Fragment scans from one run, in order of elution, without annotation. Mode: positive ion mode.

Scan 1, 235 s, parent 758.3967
M/Z:
758.396 560.262 514.295 490.230 489.227 392.175 246.113 245.110 217.130 199.141
I(rel):
161 139 85 108 396 93 122 999 137 108

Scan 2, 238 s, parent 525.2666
M/Z:
426.202 265.137 264.140 263.136 236.147 235.142 217.132 137.078 136.074 70.065
I(rel):
28 23 181 999 21 145 23 37 308 67

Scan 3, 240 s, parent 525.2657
M/Z:
426.197 265.141 264.140 263.137 261.116 235.142 166.085 137.076 136.074 70.066
I(rel):
28 20 191 999 16 110 21 42 349 82

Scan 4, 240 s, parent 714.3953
M/Z:
583.302 544.294 484.239 458.269 457.262 341.179 326.167 314.132 244.129 227.101
I(rel):
325 351 222 246 999 472 510 444 407 975

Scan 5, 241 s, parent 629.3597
M/Z:
431.225 361.192 360.189 316.163 263.137 245.126 217.132 199.142 171.148 169.096
I(rel):
324 225 836 257 311 999 874 407 246 259

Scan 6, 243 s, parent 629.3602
M/Z:
431.226 361.191 360.189 316.163 263.136 245.127 217.132 199.142 171.147 169.095
I(rel):
290 233 905 263 344 999 962 473 274 329

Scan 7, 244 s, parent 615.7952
M/Z:
407.189 390.164 292.127 248.146 230.137 229.153 226.117 181.096 159.090 136.074
I(rel):
370 240 411 252 473 526 328 270 312 999

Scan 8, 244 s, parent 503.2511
M/Z:
245.124 231.114 230.112 229.154 217.131 213.084 183.148 136.074 133.059 70.067
I(rel):
135 127 999 120 182 208 126 327 169 147

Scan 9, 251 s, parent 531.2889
M/Z:
284.138 259.157 245.115 230.155 229.152 217.134 155.079 127.085 120.079 70.064
I(rel):
107 73 443 144 999 181 406 256 125 143

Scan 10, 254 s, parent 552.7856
M/Z:
403.194 346.174 245.126 235.142 231.116 230.111 217.132 213.086 183.147 136.074
I(rel):
130 89 139 171 123 999 161 137 108 278

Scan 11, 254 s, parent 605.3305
M/Z:
405.724 288.135 287.133 261.121 233.128 217.099 216.096 188.101 136.074 129.064
I(rel):
80 182 955 177 231 88 999 85 88 132

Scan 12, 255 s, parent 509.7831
M/Z:
507.288 361.224 360.222 342.213 305.157 186.110 175.117 158.116 112.085 86.096
I(rel):
999 157 842 114 201 174 96 583 82 90

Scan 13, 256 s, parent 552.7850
M/Z:
403.195 346.174 245.126 235.143 231.115 230.112 217.133 213.086 183.148 136.075
I(rel):
145 106 165 156 97 999 212 177 116 327

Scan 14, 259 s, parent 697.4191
M/Z:
469.274 357.193 356.191 339.166 338.180 328.195 311.170 243.107 229.153 225.097
I(rel):
404 193 999 203 195 121 184 734 306 123

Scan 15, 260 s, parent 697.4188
M/Z:
469.273 357.193 356.190 339.165 338.180 311.169 243.107 229.153 226.082 225.096
I(rel):
295 166 976 220 253 228 999 360 162 149

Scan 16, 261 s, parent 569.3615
M/Z:
473.273 342.233 341.216 230.156 229.153 228.133 201.141 200.138 183.112 155.116
I(rel):
56 102 152 120 863 596 113 999 70 57

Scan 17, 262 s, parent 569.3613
M/Z:
342.235 341.216 230.156 229.153 228.132 201.141 200.138 183.112 155.117 86.096
I(rel):
85 138 98 811 524 101 999 71 61 45

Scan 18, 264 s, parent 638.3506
M/Z:
427.203 426.200 264.140 263.137 261.121 233.127 213.158 185.164 136.075 70.065
I(rel):
62 221 167 999 56 41 210 193 229 31

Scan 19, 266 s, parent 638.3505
M/Z:
427.205 426.200 376.220 264.140 263.137 261.118 233.129 213.159 185.163 136.074
I(rel):
81 167 42 142 999 44 45 160 213 232

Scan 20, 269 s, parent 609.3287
M/Z:
403.194 231.116 230.112 217.131 213.158 213.084 185.165 183.147 136.075 133.060
I(rel):
90 109 999 97 153 113 133 92 160 91

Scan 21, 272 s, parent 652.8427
M/Z:
613.330 585.333 403.193 346.174 300.190 231.115 230.112 213.085 201.123 173.127
I(rel):
104 108 93 111 174 116 999 156 340 178

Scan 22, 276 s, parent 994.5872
M/Z:
994.587 794.474 767.445 766.441 748.432 653.358 635.348 566.326 453.243 340.159
I(rel):
900 386 417 999 400 707 308 610 551 376

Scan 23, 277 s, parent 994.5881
M/Z:
994.587 794.471 767.443 766.440 748.430 653.358 635.348 566.326 453.243 340.160
I(rel):
882 388 420 999 363 709 352 649 719 457

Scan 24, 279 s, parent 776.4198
M/Z:
725.413 626.347 584.322 583.321 455.263 331.160 296.195 246.115 245.112 230.112
I(rel):
217 117 144 337 145 139 170 123 999 215

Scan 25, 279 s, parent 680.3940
M/Z:
452.246 340.167 339.164 312.172 311.170 294.143 230.156 229.154 226.081 86.096
I(rel):
72 67 360 61 367 56 150 999 64 125

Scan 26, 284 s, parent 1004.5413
M/Z:
1004.540 839.462 806.404 736.370 735.367 570.289 492.250 491.247 326.169 227.102
I(rel):
838 188 279 410 913 192 267 999 284 208

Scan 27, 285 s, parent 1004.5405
M/Z:
1004.541 839.462 806.404 736.371 735.368 570.289 492.251 491.248 326.169 227.101
I(rel):
724 172 263 378 861 179 270 999 302 221

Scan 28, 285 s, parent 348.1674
M/Z:
341.148 326.143 317.139 285.127 262.122 222.099 221.094 171.077 120.081 72.079
I(rel):
97 999 187 139 200 155 102 114 592 120

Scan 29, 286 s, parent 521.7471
M/Z:
521.748 448.209 398.680 389.675 376.178 375.677 334.659 334.160 311.157 120.080
I(rel):
308 200 212 273 545 999 204 310 217 203

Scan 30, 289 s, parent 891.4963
M/Z:
891.495 681.918 681.416 421.171 342.236 293.130 292.128 275.101 181.097 136.075
I(rel):
852 237 255 862 474 213 999 209 362 591

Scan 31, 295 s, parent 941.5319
M/Z:
941.533 730.950 730.375 441.305 421.171 292.128 231.169 197.128 181.096 136.075
I(rel):
986 249 221 337 723 999 202 195 372 563

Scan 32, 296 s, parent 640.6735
M/Z:
554.245 421.169 292.130 227.106 197.131 181.097 169.130 137.074 136.075 70.066
I(rel):
235 78 180 60 57 378 84 75 999 73

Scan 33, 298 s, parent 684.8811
M/Z:
584.324 583.320 489.235 455.258 342.179 263.141 227.102 199.143 171.149 150.058
I(rel):
292 789 334 353 375 338 602 999 591 372

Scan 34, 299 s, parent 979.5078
M/Z:
887.467 869.455 833.433 584.326 583.321 490.238 489.236 455.262 340.184 227.102
I(rel):
192 281 270 250 723 331 999 218 348 490

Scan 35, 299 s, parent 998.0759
M/Z:
998.074 843.453 730.951 534.253 441.305 405.212 277.154 258.108 249.158 101.071
I(rel):
999 170 169 519 263 502 176 359 230 142

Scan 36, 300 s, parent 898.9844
M/Z:
726.419 725.416 707.405 626.348 583.322 489.236 331.160 296.196 230.113 227.102
I(rel):
400 999 394 418 850 864 410 411 420 682

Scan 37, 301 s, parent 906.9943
M/Z:
726.419 725.415 707.407 626.345 583.321 489.237 331.159 296.197 230.112 227.102
I(rel):
477 999 404 493 641 946 727 647 895 676

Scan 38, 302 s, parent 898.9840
M/Z:
725.418 707.407 583.320 489.236 395.262 340.186 331.161 296.196 230.113 227.102
I(rel):
999 473 852 826 358 381 419 491 457 716

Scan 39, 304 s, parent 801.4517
M/Z:
550.284 438.201 437.201 409.207 342.236 338.133 211.142 197.127 183.149 169.132
I(rel):
267 250 868 602 508 568 321 273 267 999

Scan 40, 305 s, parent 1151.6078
M/Z:
1151.613 806.406 736.371 735.368 661.368 492.248 491.250 417.249 326.169 227.101
I(rel):
712 257 562 999 266 225 823 238 223 243

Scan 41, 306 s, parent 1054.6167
M/Z:
1054.616 648.340 647.337 518.296 441.306 421.170 390.238 292.128 227.174 136.075
I(rel):
999 240 607 220 304 332 169 344 318 216

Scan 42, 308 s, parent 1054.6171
M/Z:
1054.616 648.339 647.338 518.296 441.306 421.171 292.129 229.154 227.175 136.075
I(rel):
999 337 734 329 491 495 548 377 468 379

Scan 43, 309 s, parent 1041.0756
M/Z:
875.464 870.462 869.956 613.333 566.327 453.246 342.237 340.160 230.158 229.154
I(rel):
125 95 103 98 104 122 158 189 133 999

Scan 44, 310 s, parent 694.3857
M/Z:
613.334 566.327 453.244 340.161 299.133 235.143 230.158 229.154 226.118 136.075
I(rel):
176 146 283 513 159 171 208 999 170 217

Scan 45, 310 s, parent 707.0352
M/Z:
622.318 619.994 619.656 619.323 263.141 245.127 235.144 229.154 217.133 136.075
I(rel):
130 298 369 327 165 195 502 415 430 999

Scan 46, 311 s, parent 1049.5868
M/Z:
875.463 870.458 869.963 566.328 453.245 342.237 340.161 263.139 230.157 229.154
I(rel):
107 94 93 91 129 167 166 77 113 999

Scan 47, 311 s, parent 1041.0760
M/Z:
875.463 870.459 869.960 613.335 566.329 453.244 342.238 340.161 230.158 229.154
I(rel):
120 96 110 86 90 125 157 226 128 999

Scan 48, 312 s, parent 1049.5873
M/Z:
875.461 869.957 738.890 613.334 566.327 453.242 342.239 340.161 230.156 229.155
I(rel):
116 105 114 136 101 95 125 216 125 999

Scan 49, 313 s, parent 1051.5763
M/Z:
840.481 739.396 738.895 727.399 726.896 613.335 340.161 296.197 229.155 197.128
I(rel):
298 327 349 287 307 506 467 337 999 336

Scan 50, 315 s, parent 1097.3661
M/Z:
983.543 927.001 566.329 453.245 342.240 340.163 229.154 226.117 183.149 136.074
I(rel):
124 171 148 187 112 251 999 110 106 104

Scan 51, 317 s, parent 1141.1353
M/Z:
970.021 566.330 463.256 453.247 342.239 340.160 300.190 230.158 229.155 201.123
I(rel):
117 100 120 155 212 203 219 158 999 104

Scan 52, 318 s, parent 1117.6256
M/Z:
870.460 840.983 840.478 613.333 583.323 541.296 453.244 340.160 296.197 245.112
I(rel):
659 929 975 626 793 768 487 999 565 815

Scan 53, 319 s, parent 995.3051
M/Z:
935.557 739.396 738.893 727.900 727.400 726.897 613.333 541.298 340.162 244.166
I(rel):
202 331 417 389 958 999 460 254 278 454

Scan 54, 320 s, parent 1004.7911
M/Z:
738.897 727.900 727.401 726.895 613.333 346.175 340.158 245.127 244.164 217.133
I(rel):
247 420 934 999 479 224 316 267 888 350

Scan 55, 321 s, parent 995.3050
M/Z:
739.396 738.892 727.902 727.397 726.897 613.334 541.298 340.160 296.197 244.164
I(rel):
300 300 447 875 999 493 285 409 330 477

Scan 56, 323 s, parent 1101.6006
M/Z:
727.897 727.396 726.898 613.327 566.319 541.296 394.210 296.196 281.124 244.165
I(rel):
432 648 999 277 237 278 273 286 284 545

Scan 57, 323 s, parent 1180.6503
M/Z:
1151.694 796.389 731.453 730.951 722.857 719.329 657.337 441.305 397.166 231.170
I(rel):
915 980 918 875 949 973 999 807 814 893

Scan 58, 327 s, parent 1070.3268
M/Z:
728.402 727.897 727.400 726.899 296.196 245.130 244.165 235.145 197.127 136.076
I(rel):
188 491 947 999 148 151 403 216 168 142

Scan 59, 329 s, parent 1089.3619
M/Z:
727.896 727.399 726.898 566.330 541.293 453.244 340.157 296.198 244.167 197.128
I(rel):
476 999 973 287 283 252 458 265 430 298

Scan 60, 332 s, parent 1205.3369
M/Z:
1071.557 1024.548 738.894 613.338 583.323 541.301 490.239 489.237 340.185 227.103
I(rel):
269 190 186 274 599 237 220 999 299 303

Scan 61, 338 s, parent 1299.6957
M/Z:
1072.558 1071.554 875.465 583.323 490.240 489.237 455.265 340.187 263.141 227.104
I(rel):
160 234 173 340 269 999 119 271 212 346

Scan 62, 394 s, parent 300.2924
M/Z:
300.292 105.074 104.071 102.056 58.068
I(rel):
999 8 171 7 9

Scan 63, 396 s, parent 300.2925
M/Z:
300.292 105.075 104.071 102.056 85.102 71.087 58.068
I(rel):
999 11 256 11 9 6 23

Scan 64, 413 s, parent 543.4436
M/Z:
274.231 273.229 272.225 254.214 184.181 183.177 109.102 95.087 91.060 90.056
I(rel):
16 180 999 16 16 100 18 17 20 511

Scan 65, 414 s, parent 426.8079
M/Z:
346.194 329.188 328.184 320.215 310.176 302.204 284.193 266.183 259.162 90.056
I(rel):
286 194 999 160 323 938 640 162 167 303

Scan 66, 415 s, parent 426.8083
M/Z:
346.195 329.186 328.185 320.213 310.173 302.203 284.192 266.183 259.163 90.056
I(rel):
283 168 999 156 251 845 498 134 222 235

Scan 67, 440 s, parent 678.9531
M/Z:
333.192 221.141 188.103 177.116 166.092 155.101 144.079 133.088 124.084 89.061
I(rel):
142 148 102 497 104 137 229 999 173 504

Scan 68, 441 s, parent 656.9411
M/Z:
333.194 289.169 221.142 199.210 177.114 166.093 144.079 133.088 124.083 89.061
I(rel):
112 139 167 118 512 234 255 999 172 351

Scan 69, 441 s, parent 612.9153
M/Z:
333.194 289.169 221.142 177.116 166.092 144.080 133.088 124.082 102.070 89.062
I(rel):
160 179 144 590 171 375 999 184 216 584

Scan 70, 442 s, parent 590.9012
M/Z:
333.195 289.168 221.141 188.108 177.115 166.092 144.080 133.088 124.083 89.061
I(rel):
137 133 173 128 547 210 309 999 126 496

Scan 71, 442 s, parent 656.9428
M/Z:
333.189 221.142 177.114 166.093 144.079 133.089 131.069 124.084 102.071 89.062
I(rel):
225 185 999 385 380 892 178 246 191 437

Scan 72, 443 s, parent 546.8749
M/Z:
377.216 333.197 289.171 177.114 166.092 144.079 133.088 124.082 102.070 89.062
I(rel):
119 233 145 459 168 218 999 137 185 493

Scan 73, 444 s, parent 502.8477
M/Z:
419.235 377.222 333.195 289.162 177.115 166.094 144.080 133.089 102.068 89.062
I(rel):
179 240 237 173 999 222 472 955 262 711

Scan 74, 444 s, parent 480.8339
M/Z:
333.193 289.167 177.115 166.093 144.079 133.088 124.083 102.072 89.061 80.056
I(rel):
170 135 560 161 275 999 199 218 725 160

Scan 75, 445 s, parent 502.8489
M/Z:
333.191 289.167 277.101 177.114 166.094 144.080 133.087 124.084 102.070 89.060
I(rel):
229 114 117 461 194 317 999 375 160 508

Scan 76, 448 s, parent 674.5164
M/Z:
674.514 657.494 503.323 291.236 247.212 221.140 177.116 155.183 133.088 89.062
I(rel):
429 224 178 232 170 180 635 314 999 486

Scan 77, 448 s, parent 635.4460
M/Z:
635.446 495.266 451.233 247.207 188.113 177.116 166.093 133.087 121.066 85.103
I(rel):
999 18 32 48 16 22 24 46 25 18

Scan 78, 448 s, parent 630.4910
M/Z:
630.487 613.468 459.286 291.240 247.210 221.147 177.116 155.177 133.087 89.061
I(rel):
226 160 135 115 96 102 592 105 999 665

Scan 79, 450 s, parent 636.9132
M/Z:
335.048 247.208 177.116 144.083 133.088 89.061
I(rel):
206 437 374 323 999 369

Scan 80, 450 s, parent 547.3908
M/Z:
547.392 495.266 407.208 291.237 247.209 177.113 166.094 147.084 133.085 121.066
I(rel):
999 59 48 92 95 63 54 53 131 39

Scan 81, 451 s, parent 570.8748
M/Z:
451.238 407.216 291.241 247.209 177.118 165.094 147.081 133.086 121.065 89.062
I(rel):
325 300 276 999 351 214 238 608 509 413

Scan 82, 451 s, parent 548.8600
M/Z:
495.263 451.243 291.238 247.209 188.107 177.114 165.092 133.087 121.067 89.060
I(rel):
213 160 520 504 163 253 188 999 274 279

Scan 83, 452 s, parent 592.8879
M/Z:
291.236 247.210 177.115 133.089 131.071 121.067 89.062 85.102
I(rel):
527 460 356 999 221 339 297 180

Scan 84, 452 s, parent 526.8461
M/Z:
495.253 451.235 407.212 363.190 291.237 247.208 149.098 147.081 133.089 121.068
I(rel):
321 631 507 372 550 879 519 395 999 422

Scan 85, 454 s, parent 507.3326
M/Z:
507.336 505.307 504.804 504.305 435.245 155.074
I(rel):
999 15 22 35 16 13

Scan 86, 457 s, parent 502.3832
M/Z:
359.214 291.237 248.216 247.211 177.116 165.094 147.084 133.088 121.067 89.061
I(rel):
455 545 164 999 362 360 155 730 488 427

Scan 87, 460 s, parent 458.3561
M/Z:
377.198 315.186 291.237 247.209 209.120 165.094 147.082 133.089 121.067 89.061
I(rel):
219 750 547 919 260 711 254 511 999 242

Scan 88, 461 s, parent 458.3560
M/Z:
337.166 315.185 291.237 247.209 209.121 165.094 147.083 133.088 121.067 89.062
I(rel):
179 651 553 909 239 728 233 520 999 354

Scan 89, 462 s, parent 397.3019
M/Z:
271.158 247.209 165.094 147.083 133.092 122.069 121.067 93.072 89.060 85.104
I(rel):
164 237 265 136 73 65 999 67 211 74

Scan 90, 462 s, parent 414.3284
M/Z:
291.240 271.158 247.208 166.097 165.094 147.083 133.088 122.071 121.066 89.062
I(rel):
103 383 256 93 499 124 114 114 999 176

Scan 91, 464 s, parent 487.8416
M/Z:
333.195 247.208 177.114 133.089 121.064 89.061
I(rel):
353 510 540 999 310 939

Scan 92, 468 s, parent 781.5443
M/Z:
781.542 177.115 133.089
I(rel):
999 42 56

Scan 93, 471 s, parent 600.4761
M/Z:
600.480 583.451 177.115 133.090 89.061
I(rel):
184 234 699 999 697

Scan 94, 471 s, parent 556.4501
M/Z:
257.249 177.113 133.089 89.062
I(rel):
202 358 999 562

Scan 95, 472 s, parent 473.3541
M/Z:
473.354 261.227
I(rel):
999 16

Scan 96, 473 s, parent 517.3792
M/Z:
517.379 359.212 305.256 261.228 165.094 121.068
I(rel):
999 34 26 30 24 27

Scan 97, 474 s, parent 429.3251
M/Z:
429.326 165.095 121.063
I(rel):
999 33 33

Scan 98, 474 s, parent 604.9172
M/Z:
375.201 333.190 305.248 261.225 188.107 177.115 166.093 144.077 133.088 89.061
I(rel):
155 155 198 217 349 805 321 526 999 669

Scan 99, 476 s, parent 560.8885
M/Z:
525.300 469.256 289.167 177.115 166.096 144.079 134.092 133.088 124.083 89.061
I(rel):
148 131 154 500 179 434 156 999 133 386

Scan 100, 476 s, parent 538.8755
M/Z:
525.296 221.141 177.113 166.093 144.078 133.089 131.073 102.070 89.061 80.056
I(rel):
216 333 368 214 307 999 121 168 522 161

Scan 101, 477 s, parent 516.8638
M/Z:
377.217 188.106 177.116 166.095 144.080 133.089 121.067 102.069 89.062 80.056
I(rel):
100 149 317 161 298 999 104 238 569 224

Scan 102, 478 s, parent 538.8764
M/Z:
177.111 166.093 144.079 133.087 89.063
I(rel):
453 320 371 999 355

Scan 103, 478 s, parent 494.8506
M/Z:
481.274 413.329 403.714 403.214 221.145 177.114 155.102 144.079 133.088 89.061
I(rel):
345 343 150 209 147 504 160 327 999 630

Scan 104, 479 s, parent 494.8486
M/Z:
481.269 414.329 413.329 322.134 177.116 175.098 144.076 133.088 89.062
I(rel):
220 309 355 195 502 227 287 999 577

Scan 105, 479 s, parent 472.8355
M/Z:
221.144 177.110 166.092 134.092 133.089 124.079 89.061
I(rel):
185 158 201 261 999 181 650

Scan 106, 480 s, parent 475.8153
M/Z:
475.816 473.309 472.811 377.194 337.170 156.079 133.088 89.059
I(rel):
999 209 469 228 252 226 312 297

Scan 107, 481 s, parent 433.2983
M/Z:
433.299 431.786 431.286 312.302 311.300 293.132
I(rel):
999 54 98 73 188 49

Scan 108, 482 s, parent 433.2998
M/Z:
433.301 431.289 312.307 311.297
I(rel):
999 30 36 131

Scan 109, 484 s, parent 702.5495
M/Z:
702.547 603.548 504.320 503.318 221.146 177.113 134.091 133.089 89.061
I(rel):
146 91 200 122 90 329 175 999 446

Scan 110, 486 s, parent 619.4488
M/Z:
619.449 558.025 540.015 477.997 476.002 455.995 415.978 413.984 393.978 331.958
I(rel):
999 333 952 384 176 153 109 118 192 102

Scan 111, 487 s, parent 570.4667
M/Z:
371.233 327.206 283.177 177.113 134.094 133.088 89.061
I(rel):
553 70 78 299 63 999 341

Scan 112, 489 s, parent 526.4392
M/Z:
327.206 177.115 133.088 89.061
I(rel):
999 538 918 637

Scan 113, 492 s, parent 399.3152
M/Z:
399.315 311.297 231.082 175.017
I(rel):
999 51 52 121

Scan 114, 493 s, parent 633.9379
M/Z:
177.116 166.093 144.079 133.088 89.062
I(rel):
613 314 500 999 562

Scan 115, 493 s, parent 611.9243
M/Z:
333.190 221.140 210.117 188.105 177.116 166.093 144.080 133.088 102.071 89.062
I(rel):
135 176 225 219 448 411 598 999 132 525

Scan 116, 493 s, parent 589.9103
M/Z:
587.556 210.122 188.104 177.115 166.096 144.077 133.088 131.072 102.068 89.061
I(rel):
187 232 211 771 246 698 999 158 134 491

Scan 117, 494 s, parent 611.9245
M/Z:
221.140 188.107 177.111 166.094 144.079 133.089
I(rel):
322 428 500 428 961 999

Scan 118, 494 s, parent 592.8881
M/Z:
592.891 589.878 569.321 232.134 184.075 177.115 166.093 144.079 133.089 89.062
I(rel):
999 48 33 37 58 53 57 58 101 81

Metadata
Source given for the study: food metagenome
Mass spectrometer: maXis
Study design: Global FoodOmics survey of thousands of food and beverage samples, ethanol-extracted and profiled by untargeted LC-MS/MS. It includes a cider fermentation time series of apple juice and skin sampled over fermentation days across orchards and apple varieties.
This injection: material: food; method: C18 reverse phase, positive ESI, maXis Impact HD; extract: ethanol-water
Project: GFOP - Food - Plate1-26;28
